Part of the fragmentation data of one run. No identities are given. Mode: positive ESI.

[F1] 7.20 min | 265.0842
265.0851 34 | 256.9629 10 | 248.1295 10 | 243.0173 11 | 235.2180 15 | 235.1149 14 | 229.0910 12 | 225.0978 13
218.0731 10 | 205.1953 100 | 200.0611 10 | 181.0984 11 | 164.1502 9 | 157.0166 11 | 149.1372 19 | 135.1181 12
122.1044 15 | 121.1007 48 | 112.9889 12 | 111.1219 12 | 98.9770 10 | 95.0881 16

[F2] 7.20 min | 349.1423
349.1435 78 | 347.2621 4 | 347.2198 100 | 347.1748 8 | 345.2079 5 | 321.0639 5 | 317.1756 4 | 305.2143 5
283.0937 7 | 273.0713 6 | 260.1031 4 | 250.0339 4 | 217.0847 5 | 201.1070 4 | 139.0064 8 | 121.1053 6
107.0841 6 | 104.1109 5 | 90.0622 11

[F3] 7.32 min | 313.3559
313.3546 100 | 311.2757 7 | 303.0095 6 | 301.1541 6 | 300.7147 7 | 294.1616 9 | 292.1755 8 | 289.1653 13
285.7765 8 | 257.3150 8 | 257.1494 11 | 241.1122 7 | 201.1074 9 | 163.0810 15 | 159.0842 8 | 155.1255 7
153.1679 6 | 135.1554 7 | 134.0944 8 | 123.1553 16 | 107.1131 12 | 84.9805 8

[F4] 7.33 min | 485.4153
483.3749 100 | 335.3460 14 | 314.3614 9 | 313.3557 74 | 311.3405 6 | 149.0358 34 | 81.0908 5

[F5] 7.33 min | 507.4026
507.4027 77 | 505.3651 100 | 504.4918 13 | 459.3084 17 | 365.1945 5 | 313.3583 17 | 299.1671 11 | 282.1556 6
281.1525 79 | 269.1431 5 | 265.1514 18 | 263.0933 9 | 259.1671 6 | 251.1356 28 | 245.0824 11 | 217.0448 6
215.0464 7 | 195.0546 55 | 185.0702 5 | 175.0659 5 | 171.0235 33 | 124.9690 13

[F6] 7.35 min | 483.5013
483.5019 100 | 357.4280 3 | 259.2314 2 | 252.2048 2 | 251.1993 2 | 167.0966 2 | 149.0760 29 | 93.1180 2
81.1127 2 | 79.0959 1

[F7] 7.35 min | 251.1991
251.2013 100 | 229.0959 26 | 227.2018 16 | 221.1060 30 | 219.1103 99 | 211.0774 55 | 201.0880 38 | 195.1647 29
193.0612 21 | 191.0655 13 | 183.0690 89 | 173.0448 20 | 165.0492 45 | 155.0228 52 | 145.1784 13 | 137.0021 98
133.1734 15 | 121.1646 32 | 118.9822 55 | 93.1198 27 | 81.1118 22 | 79.0949 42

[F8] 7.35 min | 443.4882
441.3892 8 | 441.3480 13 | 409.4395 4 | 403.4099 7 | 379.1856 4 | 317.3475 7 | 312.1737 5 | 291.9158 5
281.2791 7 | 230.1245 5 | 208.1739 4 | 201.1566 6 | 183.1385 100 | 173.2245 7 | 173.1107 4 | 155.0921 32
149.0795 4 | 133.1726 4 | 129.1713 6 | 107.1413 6 | 99.1368 5 | 99.0349 5

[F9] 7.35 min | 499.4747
499.4781 100 | 497.4960 5 | 472.4388 6 | 471.4315 12 | 425.4028 7 | 336.3711 5 | 335.3643 16 | 318.3480 10
317.3446 36 | 275.1633 5 | 259.2327 13 | 257.1440 9 | 243.2323 5 | 239.1228 9 | 221.1029 6 | 219.1129 5
201.0897 18 | 183.0707 18 | 165.0497 16 | 137.0022 13 | 123.1485 5 | 118.9816 6

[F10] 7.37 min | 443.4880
441.3512 13 | 411.3838 4 | 403.4032 4 | 397.8065 5 | 386.2698 5 | 184.1646 4 | 184.1402 6 | 183.1378 100
161.1323 4 | 155.0909 36 | 105.1253 4 | 99.0368 10

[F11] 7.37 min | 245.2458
245.2466 100 | 243.2319 5 | 215.1829 2 | 213.1597 2 | 212.1879 2 | 202.1669 2 | 201.1592 3 | 200.1465 2
191.1646 2 | 190.1583 9 | 189.1530 19 | 187.1738 1 | 187.1383 6 | 185.1550 3 | 177.1447 1 | 175.1274 1
167.1782 1 | 159.1280 2 | 147.1590 2 | 132.1211 2 | 131.1170 7 | 121.1275 1

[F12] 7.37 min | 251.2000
251.2003 74 | 247.1164 15 | 229.0966 18 | 226.1973 8 | 219.1087 57 | 201.0891 47 | 183.0688 39 | 173.0455 21
165.0504 58 | 159.1966 11 | 155.0225 44 | 155.0011 9 | 146.1850 9 | 141.0034 8 | 137.0029 100 | 132.1565 9
121.1632 19 | 118.9821 53 | 107.1451 10 | 93.1196 21 | 81.1108 18 | 79.0934 11

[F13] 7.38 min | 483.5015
483.5025 100 | 375.4478 1 | 357.4294 3 | 317.3480 1 | 252.2046 2 | 223.1528 2 | 167.0967 2 | 149.0761 32
119.1482 1 | 107.1419 2 | 93.1166 2 | 82.1160 1 | 81.1129 2

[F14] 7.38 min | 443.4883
441.5028 9 | 441.4442 6 | 394.4393 5 | 389.4190 8 | 371.4144 4 | 371.2501 5 | 342.7570 5 | 295.2674 4
248.2858 5 | 245.2480 4 | 239.2276 5 | 201.1576 7 | 183.1381 100 | 183.0850 4 | 163.2006 10 | 156.0941 4
155.0913 57 | 147.1953 8 | 137.1649 6 | 123.1015 7 | 119.1480 4 | 99.0353 7

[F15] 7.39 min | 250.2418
250.2426 20 | 247.1203 29 | 239.1248 14 | 231.0955 6 | 219.1138 14 | 217.2007 12 | 201.0896 26 | 195.1714 8
193.0561 5 | 183.0691 24 | 173.0443 12 | 165.0497 43 | 155.0239 45 | 137.0039 100 | 133.1694 8 | 121.1645 7
118.9815 20 | 95.1338 11 | 93.1185 18 | 91.1026 6 | 81.1114 17 | 79.0930 6

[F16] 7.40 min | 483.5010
483.5014 100 | 375.4468 1 | 357.4278 4 | 259.2355 1 | 252.2062 1 | 251.2013 1 | 223.1488 2 | 167.0940 1
149.0757 33 | 121.1629 4 | 107.1407 2 | 93.1186 1 | 81.1123 3 | 79.0955 1

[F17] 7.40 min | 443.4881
441.4389 4 | 369.3806 4 | 261.2337 4 | 255.2306 5 | 184.1374 5 | 183.1387 100 | 155.0913 29 | 113.1181 4

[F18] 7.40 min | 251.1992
251.2016 95 | 239.2202 11 | 239.1241 16 | 219.1083 74 | 213.1772 13 | 211.0832 18 | 201.0893 44 | 199.1556 11
195.1721 16 | 193.0592 17 | 191.0659 22 | 165.0510 33 | 155.0236 60 | 145.1756 11 | 137.0029 100 | 118.9821 11
94.1206 18 | 93.1193 18 | 92.1067 11 | 91.0974 10 | 81.1121 25 | 79.0943 12

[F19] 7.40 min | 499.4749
499.4769 100 | 496.6010 6 | 471.4336 9 | 439.4276 8 | 335.3672 11 | 327.3313 5 | 318.3366 5 | 317.3428 27
270.2280 5 | 267.2427 5 | 260.2361 6 | 259.2344 11 | 257.1458 12 | 251.1964 7 | 243.2301 10 | 239.1246 9
219.1093 19 | 211.0805 5 | 201.0887 17 | 183.0671 15 | 165.0472 13 | 137.0020 12

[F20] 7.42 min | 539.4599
539.4628 100 | 537.4805 62 | 281.1544 6

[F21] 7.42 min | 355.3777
349.1506 10 | 338.3658 9 | 337.3612 45 | 265.3224 12 | 264.3082 23 | 263.3052 100 | 245.2930 71 | 203.2312 14
177.2097 9 | 175.1951 17 | 163.1896 25 | 161.1707 9 | 151.1869 12 | 147.1569 24 | 133.1364 24 | 123.1509 27
121.1363 19 | 107.1130 26 | 95.1112 37 | 93.0937 12 | 83.1060 13 | 81.0926 45

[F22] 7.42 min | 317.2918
317.2914 100 | 315.2456 9 | 303.7805 7 | 300.1639 6 | 286.1699 7 | 283.1210 7 | 274.1608 7 | 269.2106 14
255.1828 10 | 217.1436 10 | 215.1132 7 | 212.2089 7 | 187.0758 8 | 181.1659 7 | 161.1698 7 | 141.0542 9
135.1542 6 | 123.0787 7 | 118.1028 6 | 107.1134 6 | 93.0937 13 | 84.9818 6

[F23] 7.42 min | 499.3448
499.3467 100 | 497.4723 16 | 497.3769 12 | 496.4694 9 | 481.4983 11 | 471.3083 27 | 346.1372 7 | 336.2807 8
335.3524 8 | 335.2735 21 | 318.2582 13 | 317.2629 30 | 259.1671 29 | 257.0786 10 | 239.0624 8 | 221.0463 8
219.0522 21 | 201.0343 13 | 183.0211 17 | 165.1069 9 | 165.0049 10 | 136.9662 25

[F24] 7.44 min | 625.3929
625.3909 100 | 623.3711 2 | 623.2985 5 | 622.3139 2 | 622.2709 4 | 607.2612 6 | 593.2817 2 | 567.2109 2
548.2330 4 | 510.7359 2 | 474.2056 3 | 419.2322 2 | 407.1040 2 | 389.1154 3 | 377.1503 3 | 369.1912 2
317.1807 3 | 239.0945 2 | 199.0954 2 | 194.0577 2 | 187.0356 2 | 156.0757 2

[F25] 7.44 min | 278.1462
278.1458 100 | 264.7157 12 | 263.2511 12 | 259.1678 9 | 243.1055 11 | 241.1897 11 | 233.0301 10 | 197.1246 14
189.0888 10 | 180.9366 10 | 167.0253 15 | 149.0105 13 | 148.9788 9 | 141.0322 9 | 135.1223 10 | 131.0014 18
119.0828 10 | 107.0859 11 | 93.0695 11 | 91.0370 15 | 81.0703 10 | 79.0547 12

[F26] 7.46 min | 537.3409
537.3401 100 | 535.3477 8 | 535.2573 10 | 510.2297 5 | 440.2128 4 | 425.2166 5 | 420.1748 5 | 417.1553 5
403.1356 8 | 402.1351 12 | 401.1259 49 | 372.1218 6 | 371.0726 12 | 358.0577 5 | 355.0972 6 | 299.0910 7
291.1960 7 | 285.0402 5 | 281.0820 28 | 231.0578 5 | 229.0173 5 | 175.1492 4

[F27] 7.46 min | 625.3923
625.3929 100 | 623.3041 14 | 623.2471 25 | 622.0309 10 | 607.2562 33 | 540.0025 9 | 513.2733 23 | 480.6552 8
466.7114 9 | 452.2312 13 | 448.2195 8 | 401.1320 9 | 396.2835 11 | 389.1190 15 | 365.1203 11 | 349.1823 10
336.2575 10 | 296.0793 11 | 265.0861 14 | 233.1330 10 | 224.1279 10 | 204.0689 14

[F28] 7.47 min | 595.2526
595.2529 100 | 593.3978 11 | 593.3186 13 | 592.4026 15 | 592.3062 13 | 591.4090 10 | 578.2556 9 | 577.2449 10
522.3089 9 | 468.6916 9 | 463.6900 12 | 460.3202 8 | 459.1263 12 | 441.1117 15 | 427.1023 8 | 372.1558 10
365.1417 8 | 349.1436 17 | 341.0954 15 | 337.1408 27 | 251.0703 12 | 193.1242 11

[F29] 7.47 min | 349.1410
349.1449 100 | 347.2580 11 | 315.1144 9 | 310.0982 8 | 267.9856 7 | 245.0822 8 | 242.3070 12 | 241.0710 8
235.1011 8 | 233.0218 6 | 228.0378 6 | 218.0192 8 | 206.0705 8 | 205.0434 9 | 199.0760 8 | 195.0883 6
179.1061 7 | 175.0750 6 | 137.0939 7 | 93.0737 7 | 83.0851 9 | 83.0481 7

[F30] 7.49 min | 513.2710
513.2698 100 | 462.2227 7 | 443.2918 6 | 385.1884 7 | 374.1604 15 | 368.9382 5 | 367.1773 20 | 349.1649 17
335.1877 6 | 331.1620 9 | 323.0479 8 | 312.2847 10 | 293.1353 5 | 284.1287 8 | 282.0810 9 | 281.0766 9
255.2311 10 | 255.0833 7 | 211.0604 6 | 159.1192 9 | 123.1133 6 | 79.0543 6

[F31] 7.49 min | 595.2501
595.2541 100 | 593.4208 16 | 593.3081 24 | 593.2405 14 | 592.4332 16 | 592.4100 14 | 577.2368 30 | 563.2252 13
441.1113 13 | 371.1056 16 | 370.1862 12 | 350.1391 21 | 349.1427 21 | 337.2294 18 | 337.1346 19 | 293.1102 13
287.0487 16 | 229.0899 18 | 218.9919 16 | 213.0522 13 | 206.0900 13 | 121.1017 13

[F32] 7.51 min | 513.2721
513.2712 100 | 511.3742 10 | 511.3271 8 | 511.2592 11 | 403.2157 10 | 374.1662 23 | 368.1860 10 | 367.1804 28
349.1620 9 | 331.1612 16 | 312.2923 50 | 293.1367 8 | 287.1163 13 | 282.0776 8 | 281.0917 10 | 269.0977 8
256.2279 10 | 255.2355 15 | 251.0975 13 | 227.0616 9 | 123.1198 15 | 91.0364 8

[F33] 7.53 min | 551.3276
551.3286 6 | 269.1717 16 | 268.1707 100 | 213.1092 5 | 212.1068 20 | 200.1052 11 | 198.1264 14 | 184.1108 4
182.0947 6

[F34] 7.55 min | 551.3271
549.3412 10 | 463.2693 7 | 419.1265 6 | 318.0672 5 | 315.1415 5 | 301.0850 6 | 291.2282 9 | 269.1714 10
268.1688 100 | 253.0685 5 | 250.1617 7 | 235.1119 6 | 212.1082 16 | 207.0643 5 | 200.1089 7 | 198.1253 9
194.0988 7 | 185.1156 5 | 184.1140 6 | 182.0939 7 | 142.0647 18 | 130.0634 10

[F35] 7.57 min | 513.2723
513.2712 100 | 511.7639 8 | 385.1882 30 | 375.1528 7 | 374.6606 10 | 374.1569 62 | 367.1795 24 | 360.0796 9
359.0788 11 | 319.1275 7 | 317.1842 7 | 281.0847 8 | 269.2108 7 | 261.1171 8 | 259.0977 9 | 251.0722 9
218.1286 9 | 211.0744 8 | 207.0691 7 | 193.0424 8 | 140.0675 7 | 123.1172 11

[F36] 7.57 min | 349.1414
349.1381 100 | 347.2536 7 | 339.8515 5 | 329.1415 7 | 313.1831 6 | 286.1200 9 | 275.0745 7 | 259.1385 6
256.1494 6 | 243.1397 9 | 243.0644 5 | 229.1021 6 | 221.1890 6 | 215.0306 6 | 186.0412 7 | 182.1278 5
138.0684 7 | 133.0990 6 | 131.0020 7 | 127.0353 6 | 123.0572 10 | 97.0652 6

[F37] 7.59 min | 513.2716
513.2723 100 | 510.3500 15 | 401.7532 16 | 385.1878 37 | 375.1621 14 | 374.6630 50 | 374.1605 93 | 367.1761 28
360.0800 19 | 349.1698 23 | 335.2569 13 | 331.2849 19 | 301.0921 16 | 282.0841 26 | 269.1049 27 | 259.0947 23
251.0671 15 | 212.0659 15 | 203.1031 14 | 184.0723 14 | 135.1166 13 | 107.0841 16

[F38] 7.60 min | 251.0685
251.0711 100 | 249.1877 12 | 238.9990 13 | 235.0497 15 | 218.9945 59 | 200.9851 12 | 199.0192 13 | 197.0215 16
193.9626 14 | 193.1335 9 | 189.0470 28 | 182.9753 54 | 173.0950 10 | 172.1224 11 | 147.0786 10 | 136.9335 57
135.1174 14 | 121.0628 16 | 118.9250 10 | 95.0756 15 | 93.0694 14 | 81.0707 20

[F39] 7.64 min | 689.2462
689.2454 20 | 645.2039 22 | 644.2039 42 | 643.2071 100 | 616.2144 12 | 615.2131 27 | 604.2357 9 | 603.2352 7
602.2361 25 | 570.1785 9 | 541.1908 7 | 540.1986 11 | 539.1912 11 | 528.1549 11 | 527.1573 19 | 499.1627 7
484.1660 12 | 483.1623 13 | 482.1523 7 | 455.1718 17 | 427.1775 7 | 361.2371 16

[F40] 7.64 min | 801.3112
801.3113 100 | 756.2609 9 | 755.2568 11 | 725.2196 7 | 696.3287 6 | 680.1224 7 | 553.1237 6 | 491.2207 6
486.3985 8 | 469.1601 6 | 442.1226 8 | 441.1208 60 | 439.1046 10 | 427.1154 7 | 426.0831 6 | 420.1376 8
411.0718 16 | 401.1187 16 | 337.1446 18 | 275.0444 6 | 187.1473 7 | 163.1494 6

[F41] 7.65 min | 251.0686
251.0675 100 | 249.1086 9 | 238.0721 7 | 219.0844 8 | 198.9638 6 | 195.0572 8 | 193.0804 6 | 191.1865 4
191.0673 7 | 189.0482 4 | 187.1514 11 | 154.0284 5 | 133.0997 6 | 123.0290 7 | 121.0641 6 | 121.0299 5
119.0900 7 | 118.9186 4 | 115.9944 9 | 109.1007 6 | 98.1053 8 | 81.0728 6

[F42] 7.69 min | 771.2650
771.2603 100 | 769.3802 9 | 741.7892 6 | 729.2701 9 | 728.2761 7 | 727.2817 24 | 710.2833 9 | 709.2711 8
607.4426 7 | 577.1712 6 | 575.1537 14 | 561.1295 6 | 558.6971 6 | 528.1686 6 | 520.6207 6 | 360.0814 6
305.0654 7 | 297.1291 7 | 289.0759 12 | 250.0595 7 | 241.0695 7 | 233.0075 6

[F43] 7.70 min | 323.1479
323.1496 100 | 321.2031 4 | 299.0826 4 | 297.1222 4 | 287.2395 3 | 282.0847 4 | 281.0778 22 | 271.0798 4
255.1292 3 | 241.0494 5 | 239.1260 3 | 201.0017 3 | 198.9103 3 | 191.0826 3 | 187.1136 4 | 185.0594 3
173.0962 3 | 161.0595 4 | 135.1146 6 | 124.0772 3 | 121.1042 4 | 81.0738 3

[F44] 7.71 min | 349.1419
349.1433 100 | 329.1378 6 | 311.1223 7 | 307.7007 7 | 303.0617 4 | 278.8984 6 | 260.0973 7 | 235.1407 8
222.9022 7 | 222.0020 5 | 221.1572 7 | 215.1006 4 | 206.1080 11 | 169.1005 5 | 164.9467 8 | 163.1518 10
147.1189 6 | 143.0385 7 | 81.0723 8 | 81.0324 6

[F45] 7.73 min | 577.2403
577.2409 100 | 547.1956 9 | 537.2551 19 | 517.2365 5 | 509.1775 7 | 502.6699 5 | 427.1016 5 | 404.9984 5
361.1906 6 | 350.1511 9 | 349.1399 15 | 346.2527 7 | 337.1338 5 | 333.1758 8 | 323.1597 8 | 321.2512 7
314.0832 6 | 297.0938 5 | 272.0697 5 | 271.0609 23 | 263.0779 5 | 187.1554 5

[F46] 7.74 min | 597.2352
597.2370 100 | 554.2636 3 | 553.2480 15 | 536.2304 4 | 535.2321 6 | 525.2479 9 | 510.2281 4 | 507.2401 7
493.2309 4 | 478.2168 3 | 476.2117 3 | 475.2173 10 | 464.2399 3 | 463.2185 5 | 451.2046 3 | 449.1954 4
447.2157 6 | 437.2323 4 | 437.1935 3 | 366.1806 3 | 337.1440 3 | 221.1523 3

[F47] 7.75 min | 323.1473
323.1472 100 | 321.2373 5 | 321.1548 4 | 312.0750 3 | 310.3166 3 | 309.0201 4 | 301.0390 3 | 299.0941 6
290.0789 5 | 282.0848 3 | 281.0775 28 | 280.1307 3 | 278.2159 3 | 272.0724 3 | 271.0951 7 | 250.1845 3
241.0493 8 | 239.1204 4 | 216.0360 3 | 202.8617 3 | 137.1304 3 | 128.0610 4

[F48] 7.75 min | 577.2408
577.2360 100 | 575.3785 19 | 561.2548 15 | 547.1893 25 | 510.9161 14 | 489.1487 16 | 454.2432 28 | 449.2257 16
383.1756 15 | 350.1492 27 | 349.1414 84 | 346.2325 21 | 317.2266 14 | 281.0776 15 | 276.0909 17 | 274.0856 14
271.0575 42 | 243.1703 28 | 199.0585 18 | 181.0881 17 | 163.0375 20 | 81.0325 42

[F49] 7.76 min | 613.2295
613.2310 100 | 610.2416 5 | 588.2258 4 | 587.2330 13 | 586.2378 29 | 585.2339 64 | 541.1908 7 | 540.1971 17
539.1926 38 | 509.1465 6 | 496.1707 5 | 481.1520 7 | 456.1938 4 | 455.1410 4 | 443.1714 4 | 442.1689 10
429.1927 5 | 428.1820 7 | 414.1660 6 | 413.1605 7 | 401.1506 4 | 400.1544 6

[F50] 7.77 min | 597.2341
597.2346 100 | 595.2520 11 | 578.3331 10 | 553.2357 8 | 525.2501 16 | 508.2520 14 | 491.2469 12 | 475.2045 18
463.2160 9 | 450.1357 9 | 438.2312 11 | 421.2145 9 | 409.1936 9 | 389.1475 10 | 320.1231 9 | 312.1545 11
294.1469 15 | 234.1241 9 | 229.0870 9 | 221.2222 9 | 109.0272 8 | 93.0693 8

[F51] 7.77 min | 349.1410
347.2851 45 | 347.2515 57 | 333.2879 53 | 331.1010 40 | 329.1336 36 | 322.0924 60 | 303.0464 53 | 297.0486 42
296.1835 49 | 280.0618 100 | 259.0378 28 | 256.0585 34 | 239.0275 62 | 235.0848 47 | 219.0662 36 | 202.0813 57
185.0195 49 | 175.0397 45 | 161.1333 83 | 153.0512 83 | 125.0570 49 | 95.0848 57

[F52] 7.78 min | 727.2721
727.2716 100 | 575.1571 3 | 574.1442 4 | 560.1179 3 | 559.1182 3 | 515.1429 4 | 501.1130 6 | 499.1387 4
483.3764 5 | 474.1924 3 | 473.1937 16 | 430.1252 5 | 412.1162 5 | 338.1403 7 | 337.1429 23 | 321.0765 4
320.0669 3 | 291.0689 4 | 289.0689 3 | 263.0555 7 | 221.0453 3 | 176.1153 3

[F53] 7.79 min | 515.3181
515.3201 100 | 513.3143 7 | 513.2665 6 | 483.1950 5 | 476.2790 8 | 417.1303 5 | 406.1135 5 | 374.1602 6
340.2946 23 | 339.2879 12 | 325.1232 4 | 259.0997 8 | 248.0777 4 | 243.1005 7 | 229.0846 4 | 229.0540 4
187.1022 4 | 181.0832 5 | 137.0609 6 | 135.1197 6 | 109.0640 4 | 81.0673 6

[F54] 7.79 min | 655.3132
655.3127 100 | 653.2974 10 | 652.3036 8 | 634.3492 8 | 623.3040 11 | 610.3024 10 | 608.2870 10 | 596.2968 12
595.2985 18 | 508.2398 11 | 507.2381 14 | 494.2318 17 | 479.2082 15 | 477.3568 9 | 463.2155 17 | 451.9672 8
449.1900 10 | 380.2114 9 | 339.1475 13 | 259.0986 14 | 165.0496 9 | 86.1021 8

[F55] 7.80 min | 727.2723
727.2759 100 | 724.1638 8 | 622.2360 8 | 574.1405 8 | 545.3934 8 | 531.1600 9 | 504.0889 7 | 502.1184 7
501.1050 11 | 499.1315 11 | 474.1950 7 | 473.1965 13 | 405.1186 8 | 397.0942 10 | 337.1395 42 | 335.2569 10
320.0655 12 | 283.1574 8 | 263.0525 10 | 249.0781 9 | 249.0344 9 | 176.1124 8

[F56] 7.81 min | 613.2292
613.2325 81 | 611.2810 100 | 610.2778 67 | 586.2446 46 | 585.2314 31 | 557.2020 19 | 551.2656 19 | 550.7581 17
540.1861 17 | 539.1873 48 | 523.2366 20 | 509.1468 19 | 478.1384 20 | 456.1778 17 | 439.9766 17 | 433.2033 17
430.1848 28 | 399.1568 17 | 281.0768 29 | 229.0839 29 | 191.1772 17 | 179.0764 17

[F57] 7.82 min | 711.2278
711.2285 35 | 709.3041 11 | 707.4553 5 | 671.2473 6 | 588.2344 8 | 587.2404 30 | 586.2339 62 | 585.2343 100
557.1946 9 | 539.1889 9 | 459.2505 7 | 458.1804 7 | 457.1904 7 | 456.1761 12 | 443.1719 6 | 442.1654 14
429.1925 6 | 428.1852 6 | 414.1653 7 | 403.1379 5 | 400.1532 13 | 373.0921 8

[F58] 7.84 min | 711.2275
711.2286 35 | 708.3967 17 | 708.2063 12 | 707.3947 12 | 587.2387 18 | 586.2278 31 | 585.2357 100 | 585.1581 12
557.1951 12 | 537.3847 11 | 480.2550 10 | 458.1816 9 | 457.1833 11 | 427.1778 10 | 413.1595 9 | 396.2738 10
373.0881 11 | 269.1405 9 | 241.0587 12 | 199.0452 10 | 160.1127 10 | 85.0286 11

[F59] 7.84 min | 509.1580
507.3352 14 | 507.2737 5 | 401.1258 6 | 371.1001 6 | 340.2857 5 | 339.2916 51 | 325.1724 5 | 300.0980 6
299.0873 15 | 287.1177 7 | 282.0787 5 | 281.0778 100 | 270.0849 5 | 269.0778 5 | 267.1034 9 | 266.0897 16
265.0853 19 | 265.0540 7 | 252.0713 7 | 251.0699 57 | 229.0860 5 | 227.1989 5

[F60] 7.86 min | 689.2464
689.2401 100 | 671.2545 28 | 643.2436 20 | 603.2402 30 | 602.2324 45 | 586.2339 21 | 585.2228 25 | 574.2408 28
558.2460 30 | 532.1349 19 | 502.1792 19 | 484.1631 18 | 463.2625 20 | 456.1817 25 | 449.2257 26 | 442.1550 22
430.1951 30 | 429.1938 35 | 336.2675 19 | 335.2561 24 | 229.1304 27 | 186.0559 25

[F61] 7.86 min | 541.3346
541.3329 100 | 527.3805 2 | 503.8467 2 | 474.1633 2 | 444.2496 2 | 424.7578 2 | 383.0101 2 | 346.3445 2
331.0486 3 | 330.0934 2 | 328.2274 2 | 324.1379 2 | 313.0326 2 | 299.0839 4 | 282.0875 4 | 281.0770 29
252.9592 2 | 249.1640 2 | 245.1151 3 | 227.1832 2 | 151.1157 2 | 107.0505 2

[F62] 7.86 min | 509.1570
507.3317 27 | 506.3401 7 | 394.1258 8 | 393.1911 8 | 373.1520 8 | 371.1082 11 | 339.2989 14 | 320.0648 8
299.0871 23 | 293.1260 7 | 282.1777 7 | 282.0811 25 | 281.1825 9 | 281.0809 100 | 269.0813 11 | 267.1297 8
267.0960 8 | 265.0771 36 | 259.0897 12 | 252.0641 14 | 251.0728 68 | 229.0863 8

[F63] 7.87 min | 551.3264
534.3201 11 | 533.3195 12 | 445.2533 5 | 419.2342 5 | 403.1491 4 | 327.1599 5 | 269.1719 18 | 268.1683 100
262.1591 4 | 250.1608 17 | 212.1404 6 | 212.1084 10 | 200.1069 10 | 198.1277 13 | 196.1108 4 | 185.1172 4
184.1127 7 | 182.0959 17 | 181.0907 8 | 167.0753 5 | 165.0543 7 | 142.0671 5

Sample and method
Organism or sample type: Citrus sinensis
Instrument: maXis 4G
Preparation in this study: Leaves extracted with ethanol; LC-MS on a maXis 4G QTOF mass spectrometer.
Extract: ethanol
Material: leaf
Method: maXis 4G LC-MS
Dataset: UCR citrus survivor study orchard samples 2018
